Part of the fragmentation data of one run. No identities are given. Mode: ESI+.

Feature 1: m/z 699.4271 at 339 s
89.060 = 3127
103.073 = 10000
117.090 = 8955
129.095 = 2291
131.106 = 2305
133.088 = 5625
147.101 = 6050
152.059 = 1537
176.140 = 1550
177.110 = 2620
239.152 = 1934
268.091 = 1454
281.194 = 1838
303.170 = 1564
391.227 = 1509
408.493 = 1495
451.260 = 1537
490.815 = 2140
543.252 = 1467
681.379 = 1412
697.392 = 2881
697.902 = 2126

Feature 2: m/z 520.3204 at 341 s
89.059 = 1520
104.105 = 2937
129.094 = 819
147.099 = 990
177.111 = 983
184.072 = 10000
185.081 = 714
304.110 = 682
327.188 = 649
367.882 = 754
427.202 = 786
443.426 = 747
464.827 = 832
487.125 = 649
498.494 = 2917
502.326 = 2281
507.496 = 846
508.014 = 1134
516.485 = 1259
517.298 = 669
518.307 = 865
518.355 = 813

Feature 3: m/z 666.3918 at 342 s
75.045 = 5696
83.081 = 6173
89.057 = 7561
89.079 = 5025
90.063 = 4881
95.048 = 5359
103.072 = 4258
117.087 = 4688
135.098 = 5072
146.091 = 8902
147.099 = 8328
177.113 = 10000
189.115 = 4401
201.129 = 4928
205.140 = 4021
247.092 = 4401
275.116 = 4688
275.139 = 4067
414.147 = 4258
525.888 = 4545
600.879 = 7037
664.440 = 7367

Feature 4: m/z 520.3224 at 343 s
89.059 = 9203
95.008 = 7053
103.079 = 7053
104.105 = 5232
133.086 = 10000
147.101 = 5514
147.136 = 4393
148.085 = 4671
184.075 = 4346
191.130 = 5607
195.094 = 4954
275.178 = 4625
283.089 = 4439
309.283 = 4718
368.962 = 4907
451.518 = 4203
498.487 = 9482
498.989 = 4300
503.325 = 4393
504.313 = 4111
507.499 = 8314
513.910 = 4300

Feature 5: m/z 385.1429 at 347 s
114.088 = 447
217.109 = 514
225.153 = 735
241.145 = 550
243.163 = 1744
259.149 = 522
261.173 = 1966
269.180 = 597
278.171 = 506
280.184 = 696
287.189 = 2364
304.673 = 530
305.201 = 2661
306.206 = 866
346.655 = 557
349.134 = 775
367.145 = 10000
367.190 = 660
368.149 = 1705
369.141 = 597
373.126 = 455
383.200 = 423

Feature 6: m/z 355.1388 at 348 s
141.123 = 6090
201.088 = 5716
253.210 = 6242
259.210 = 4587
297.204 = 10000
313.199 = 3984
317.246 = 5716
319.211 = 5263
335.262 = 5563
345.190 = 3158
351.969 = 1354
353.230 = 6163

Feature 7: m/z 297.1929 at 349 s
201.160 = 5158
204.953 = 4215
211.990 = 5221
212.919 = 5221
231.120 = 5158
237.183 = 5345
247.088 = 6291
247.159 = 1635
278.898 = 5158
279.236 = 3332
295.231 = 10000

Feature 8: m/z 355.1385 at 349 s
142.939 = 7048
223.112 = 2788
299.901 = 7380
318.248 = 2214
318.302 = 3116
318.346 = 2050
322.997 = 5410
335.191 = 10000
349.339 = 4428
353.220 = 5904
353.273 = 4919

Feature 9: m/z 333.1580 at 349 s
93.113 = 318
109.104 = 1431
137.829 = 336
159.976 = 318
218.029 = 1237
253.181 = 1272
253.212 = 10000
254.215 = 1873
257.271 = 654
294.903 = 1696
308.008 = 1855
312.892 = 1326
313.189 = 778
314.159 = 2137
331.186 = 2969
331.217 = 1731
331.295 = 1326

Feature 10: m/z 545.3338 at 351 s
88.084 = 4607
89.059 = 4565
102.069 = 3943
103.076 = 8589
117.090 = 10000
147.103 = 4316
191.124 = 3735
247.890 = 6016
249.160 = 3901
257.145 = 3694
285.187 = 4067
299.197 = 3984
353.869 = 4399
387.836 = 4980
391.287 = 3860
399.346 = 3652
420.752 = 4441
492.304 = 5850
514.055 = 5269
539.806 = 4316
543.332 = 7676
545.335 = 7471

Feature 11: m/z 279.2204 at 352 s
105.070 = 7631
119.087 = 5594
153.918 = 8475
159.112 = 4747
176.897 = 10000
179.889 = 1526
195.138 = 3731
209.152 = 5934
217.191 = 6103
241.910 = 5000
268.949 = 4238
269.919 = 5594
272.852 = 4578

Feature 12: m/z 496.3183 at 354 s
103.073 = 718
104.106 = 1849
117.093 = 842
124.997 = 726
177.109 = 967
184.073 = 10000
185.074 = 1412
191.124 = 686
205.175 = 905
209.145 = 1084
234.091 = 655
279.184 = 639
291.901 = 889
297.190 = 1092
301.158 = 647
307.177 = 756
373.080 = 702
419.256 = 967
453.717 = 686
457.108 = 819
471.316 = 647
494.267 = 764

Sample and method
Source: Homo sapiens
Mass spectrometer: maXis
This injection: clinical group: healthy; material: facial skin swab; extract: ethanol-water 1:1; method: C18 reverse phase, ESI positive, maXis
Title: Shiseido skin samples
